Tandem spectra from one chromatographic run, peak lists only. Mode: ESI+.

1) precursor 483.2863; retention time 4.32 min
70.0699:372 86.1023:111 183.1611:129 211.1581:148 215.1530:999 216.1564:112 308.2172:62 316.2076:83 474.3127:91 474.8129:60

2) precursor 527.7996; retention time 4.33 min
70.0700:984 86.1021:242 106.0570:233 169.1449:385 173.1402:305 197.1413:353 215.1532:999 245.1445:265 302.1904:233 474.3127:227

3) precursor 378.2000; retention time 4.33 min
70.0701:999 86.1024:606 120.0887:151 157.0714:122 167.0923:189 184.1208:124 203.0796:174 212.1170:473 229.1699:523 263.1564:191

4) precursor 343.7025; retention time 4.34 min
70.0701:999 86.1020:117 110.0786:116 112.0945:208 116.0781:154 169.1192:195 197.1171:95 214.1437:235 229.1695:703 230.1731:100

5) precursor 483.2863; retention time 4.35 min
70.0700:387 86.1022:110 183.1612:136 211.1580:149 215.1528:999 216.1562:107 308.2172:64 316.2071:85 474.3129:95 474.8124:65

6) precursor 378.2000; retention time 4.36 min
70.0699:999 86.1023:540 120.0888:187 167.0921:181 203.0796:161 209.1206:136 212.1169:420 215.1528:175 229.1697:557 263.1565:227

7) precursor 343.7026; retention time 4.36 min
70.0701:999 86.1021:198 110.0786:123 112.0948:168 116.0783:130 169.1195:178 186.1469:102 197.1164:96 214.1440:235 229.1700:682

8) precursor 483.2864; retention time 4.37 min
70.0699:365 86.1024:107 183.1609:129 211.1577:152 215.1527:999 216.1560:118 308.2173:61 316.2078:92 474.3120:100 474.8132:63

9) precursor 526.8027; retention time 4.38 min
70.0698:999 86.1019:240 106.0567:471 169.1446:439 183.1606:294 197.1410:277 211.1572:285 302.1906:526 424.7752:498 474.3120:443

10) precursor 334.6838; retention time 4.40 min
70.0697:535 86.1020:379 156.1116:152 167.0920:180 184.1197:120 201.1359:999 202.1397:95 212.1164:473 229.1326:113 229.1692:431

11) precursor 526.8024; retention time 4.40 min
70.0697:999 86.1021:299 106.0571:457 169.1447:425 183.1612:287 197.1409:253 211.1579:315 302.1906:519 424.7734:527 474.3101:368

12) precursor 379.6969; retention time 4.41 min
70.0698:999 116.0779:254 171.1024:192 182.1081:182 209.1205:343 215.1311:171 215.1527:443 237.1170:187 243.1283:283 263.1561:503

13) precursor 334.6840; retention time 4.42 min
70.0698:699 86.1021:406 125.0792:122 156.1119:175 167.0923:212 184.1183:121 201.1359:999 212.1162:452 229.1324:120 229.1688:502

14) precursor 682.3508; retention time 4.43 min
70.0696:633 101.0775:369 110.0782:999 183.1607:493 207.1366:508 235.1339:698 266.1419:401 363.2003:546 499.2878:393 577.3193:424

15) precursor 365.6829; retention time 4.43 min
70.0698:825 84.0862:133 120.0886:172 129.1106:169 147.1220:194 167.0919:999 215.0984:198 217.1472:281 244.1806:550 245.1635:178

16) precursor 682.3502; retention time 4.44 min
70.0697:595 101.0773:349 110.0782:999 183.1604:541 207.1367:501 235.1337:700 266.1408:411 296.1788:320 363.2000:525 499.2874:340

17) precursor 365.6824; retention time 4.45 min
70.0696:749 84.0863:155 129.1100:139 130.0944:157 147.1218:262 167.0916:999 215.0978:221 217.1468:265 244.1806:790 245.1636:249

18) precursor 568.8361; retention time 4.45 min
70.0695:260 86.1017:114 129.1104:63 133.0686:56 213.0997:76 226.1323:121 230.1274:999 231.1309:115 339.2251:60 468.2756:77

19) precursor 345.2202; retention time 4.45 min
70.0697:653 86.1020:705 110.0781:999 116.0776:826 156.0863:371 164.0917:228 183.1607:178 225.1124:207 288.6966:612 289.1976:244

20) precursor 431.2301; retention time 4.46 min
70.0697:387 84.0861:117 86.1020:999 104.0595:145 147.1221:183 215.1521:366 217.1472:159 243.1486:640 244.1807:491 263.1547:164

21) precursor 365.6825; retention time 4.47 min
70.0695:686 84.0861:162 129.1099:159 130.0941:164 147.1214:265 167.0914:999 215.0976:196 217.1465:254 244.1799:856 245.1628:258

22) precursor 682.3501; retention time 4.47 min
70.0699:478 110.0779:999 183.1609:494 207.1369:430 235.1331:598 266.1411:322 278.1656:258 363.1992:410 499.2880:265 577.3176:275

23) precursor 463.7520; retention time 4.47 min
70.0696:372 84.0499:83 86.1018:67 120.0881:112 169.1434:100 197.1403:110 217.1463:134 245.1281:999 246.1309:114 342.2028:80

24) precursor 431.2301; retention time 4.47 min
70.0697:490 86.1018:999 104.0591:128 147.1218:227 215.1521:435 217.1465:202 233.1092:122 243.1487:598 244.1800:422 263.1547:173

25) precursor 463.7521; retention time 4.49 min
70.0695:372 84.0496:80 86.1014:65 120.0877:115 169.1435:98 197.1403:96 217.1463:115 245.1279:999 246.1311:125 342.2024:85

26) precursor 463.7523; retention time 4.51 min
70.0695:381 84.0497:75 86.1016:70 120.0880:126 169.1436:81 197.1401:118 217.1464:121 245.1278:999 246.1314:111 342.2022:73

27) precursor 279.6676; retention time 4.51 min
70.0696:999 72.0851:529 120.0879:990 121.0915:115 166.0959:264 171.1592:311 182.1279:85 183.1410:280 197.1397:88 199.1553:277

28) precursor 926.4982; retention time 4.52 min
70.0695:394 169.1432:830 197.1400:999 245.1310:837 342.2013:513 455.2927:647 554.3671:320 583.3586:887 682.4329:489 827.4774:325

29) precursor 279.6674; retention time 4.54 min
70.0694:907 72.0851:391 120.0877:999 121.0911:78 166.0958:260 171.1589:222 183.1412:362 197.1401:79 199.1552:296 263.1548:80

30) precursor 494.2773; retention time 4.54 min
70.0692:999 86.1014:374 116.0778:141 183.1596:319 211.1567:387 215.1515:129 229.1677:225 230.1709:114 437.7602:271 438.2624:182

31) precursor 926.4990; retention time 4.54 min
70.0695:297 169.1432:708 197.1395:999 245.1288:620 342.2013:482 455.2925:619 554.3680:336 583.3586:819 682.4329:463 827.4781:302

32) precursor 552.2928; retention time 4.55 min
70.0693:199 86.1016:333 110.0775:132 200.1508:188 212.1155:132 229.1679:540 316.1687:139 326.2263:999 327.2296:119 394.2496:205

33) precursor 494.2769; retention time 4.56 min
70.0692:999 86.1015:413 98.0665:122 116.0777:125 183.1597:328 211.1571:402 215.1515:177 229.1679:199 437.7607:278 438.2643:127

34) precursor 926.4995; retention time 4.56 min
70.0694:328 169.1429:732 197.1396:999 245.1302:767 342.2007:461 355.1822:359 455.2916:599 554.3658:327 583.3578:900 682.4312:451

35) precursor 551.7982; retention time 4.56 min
70.0692:313 86.1014:511 110.0778:164 200.1510:202 203.0771:125 212.1151:188 229.1676:546 316.1685:150 326.2264:999 394.2504:247

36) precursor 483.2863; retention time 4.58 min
70.0692:334 86.1014:93 183.1592:130 211.1558:153 215.1508:999 216.1541:112 308.2140:74 316.2041:97 474.3081:157 474.8086:107

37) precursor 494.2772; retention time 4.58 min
70.0694:999 86.1013:455 98.0653:166 116.0774:147 183.1589:330 211.1558:411 215.1510:217 229.1674:197 437.7594:325 438.2613:186

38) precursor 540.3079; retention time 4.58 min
70.0694:417 86.1015:222 183.1600:134 200.1505:429 211.1564:118 215.1510:999 216.1541:106 228.1472:224 229.1675:93 326.2257:105

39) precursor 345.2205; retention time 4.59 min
70.0694:546 86.1013:140 110.0772:999 116.0770:106 138.0740:56 178.1436:169 223.1679:346 229.1671:480 230.1707:82 251.1641:233

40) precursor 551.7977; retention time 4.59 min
70.0691:252 86.1013:213 110.0779:126 116.0766:86 200.1513:189 212.1155:84 229.1670:594 326.2252:999 327.2304:91 394.2478:105

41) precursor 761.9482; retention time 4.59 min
70.0694:65 211.1564:80 229.1682:48 244.1433:56 263.1531:143 326.2271:114 360.2120:999 361.2150:207 558.3596:346 559.3626:121

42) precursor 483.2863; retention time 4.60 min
70.0692:338 86.1013:92 183.1591:129 211.1554:149 215.1504:999 216.1536:114 308.2136:78 316.2035:100 474.3075:169 474.8073:113

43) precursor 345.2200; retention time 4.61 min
70.0691:571 86.1014:151 110.0772:999 111.0806:54 116.0776:74 178.1432:213 223.1676:356 224.1695:48 229.1675:542 251.1646:295

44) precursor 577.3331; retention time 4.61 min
70.0692:999 129.1092:187 147.1207:240 169.1424:435 197.1393:329 217.1457:428 227.1149:233 245.1416:422 246.1949:253 472.3052:276

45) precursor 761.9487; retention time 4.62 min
70.0693:55 183.1592:54 211.1553:81 263.1536:156 326.2251:145 360.2113:999 361.2154:214 558.3578:333 559.3614:111 760.4408:55

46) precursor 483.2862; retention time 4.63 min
70.0691:333 86.1012:95 183.1589:131 211.1553:156 215.1503:999 216.1535:114 308.2134:76 316.2032:95 474.3069:167 474.8070:110

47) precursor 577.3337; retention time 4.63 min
70.0692:999 147.1198:238 169.1428:347 197.1392:356 217.1455:375 227.1155:236 245.1412:376 246.1944:300 472.3038:279 478.2910:217

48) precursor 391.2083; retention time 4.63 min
70.0695:327 86.0649:322 88.0806:281 97.1066:188 114.0610:173 131.0887:392 159.1004:999 320.1762:327 382.2240:537 382.7249:270

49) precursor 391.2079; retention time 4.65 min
70.0691:350 86.0648:363 88.0806:253 97.1065:255 130.0720:179 131.0887:361 159.1002:999 320.1754:277 382.2223:518 382.7238:247

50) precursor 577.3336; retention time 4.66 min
70.0693:999 129.1097:252 169.1428:332 197.1379:294 217.1452:361 245.1412:410 246.1951:266 472.3041:244 478.2910:445 478.7915:215

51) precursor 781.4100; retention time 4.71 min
70.0689:289 86.0646:373 88.0801:356 105.1079:730 159.0998:999 229.1671:406 273.1881:364 291.1962:688 378.2348:271 491.2593:355

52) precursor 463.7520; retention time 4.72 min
70.0688:358 84.0486:70 86.1010:57 120.0867:110 169.1417:83 197.1379:105 217.1443:122 245.1253:999 246.1289:126 342.1991:81

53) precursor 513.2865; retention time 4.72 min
70.0690:955 118.0922:361 197.1383:268 199.1175:311 217.1442:246 227.1138:432 229.1662:330 245.1405:336 284.1539:593 344.1991:999

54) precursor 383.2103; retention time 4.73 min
72.0847:268 86.0646:362 97.1064:227 114.0607:207 125.1026:234 131.0882:382 159.0997:999 312.1764:358 374.2244:600 374.7267:282

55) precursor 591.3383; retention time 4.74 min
70.0689:260 136.0819:96 169.1420:94 197.1382:62 217.1440:71 229.1660:999 230.1693:136 235.1556:215 245.1404:77 263.1526:168

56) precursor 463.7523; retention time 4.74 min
70.0687:328 84.0488:86 86.1007:50 120.0867:123 169.1418:79 197.1380:110 217.1444:126 245.1252:999 246.1284:123 342.1985:86

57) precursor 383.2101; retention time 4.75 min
72.0846:222 86.0645:352 97.1062:258 125.1023:176 130.0715:184 131.0880:400 159.0993:999 312.1765:402 374.2236:653 374.7255:267

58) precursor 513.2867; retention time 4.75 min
70.0690:825 118.0922:337 169.1422:237 197.1384:278 199.1176:308 227.1138:392 229.1652:300 245.1403:353 284.1538:487 344.1992:999

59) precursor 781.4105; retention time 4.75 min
70.0688:292 88.0803:336 105.1078:597 159.0996:999 229.1654:287 246.1353:269 246.1723:299 273.1875:309 291.1967:756 491.2567:328

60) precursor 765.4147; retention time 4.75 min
70.0689:319 72.0845:358 86.0644:329 159.0995:915 230.1763:304 244.1411:417 275.2000:999 360.2101:435 362.2375:501 493.2644:335

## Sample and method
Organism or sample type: Burkholderia
Instrument: impact
This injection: time: 48 h; extract: solid-phase extraction; medium: LB
Title: Burkholderia trimethoprim LB
Tags: Burkholderia, Trimethoprim
Accession: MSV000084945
